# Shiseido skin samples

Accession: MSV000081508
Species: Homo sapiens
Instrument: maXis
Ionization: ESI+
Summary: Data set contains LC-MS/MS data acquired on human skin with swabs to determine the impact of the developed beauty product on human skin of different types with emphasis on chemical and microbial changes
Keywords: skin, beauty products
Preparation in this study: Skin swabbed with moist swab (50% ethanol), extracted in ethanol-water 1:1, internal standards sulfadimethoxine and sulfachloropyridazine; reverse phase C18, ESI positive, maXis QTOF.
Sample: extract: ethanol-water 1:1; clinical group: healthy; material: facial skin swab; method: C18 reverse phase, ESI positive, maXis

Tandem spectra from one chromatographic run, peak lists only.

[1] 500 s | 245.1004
>30% | 186.8775, 243.2917

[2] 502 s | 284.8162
<10% | 200.9248
10-30% | 157.8154
>30% | 155.1655, 173.1135, 206.9729, 216.9247, 218.9438, 238.8768, 240.2313, 240.9179, 241.0101, 280.9019

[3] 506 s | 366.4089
<10% | 363.9411
>30% | 300.8865, 366.4086

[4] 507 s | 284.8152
10-30% | 220.7514
>30% | 228.8977, 246.8993, 260.8496, 267.1429, 283.1979

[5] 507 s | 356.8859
<10% | 317.8838, 355.2782
10-30% | 218.9375, 255.1752, 320.8535, 355.1045
>30% | 190.9013, 338.8684

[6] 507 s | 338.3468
10-30% | 332.8206
>30% | 242.8451, 336.3194

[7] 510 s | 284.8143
10-30% | 137.8832, 233.8969
>30% | 218.9328, 228.8880, 240.9131, 251.9060, 261.8960, 279.8987

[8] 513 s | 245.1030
<10% | 107.9629
10-30% | 124.0869
>30% | 245.1014

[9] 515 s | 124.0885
<10% | 123.9697, 124.0347
10-30% | 123.0922
>30% | 124.0876

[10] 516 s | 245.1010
10-30% | 124.0867, 150.0687, 203.0542, 229.1107, 238.9130
>30% | 163.0931, 245.1033

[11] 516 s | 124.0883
<10% | 83.0610
>30% | 124.0876

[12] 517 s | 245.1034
<10% | 124.0851
10-30% | 202.9055
>30% | 245.1010
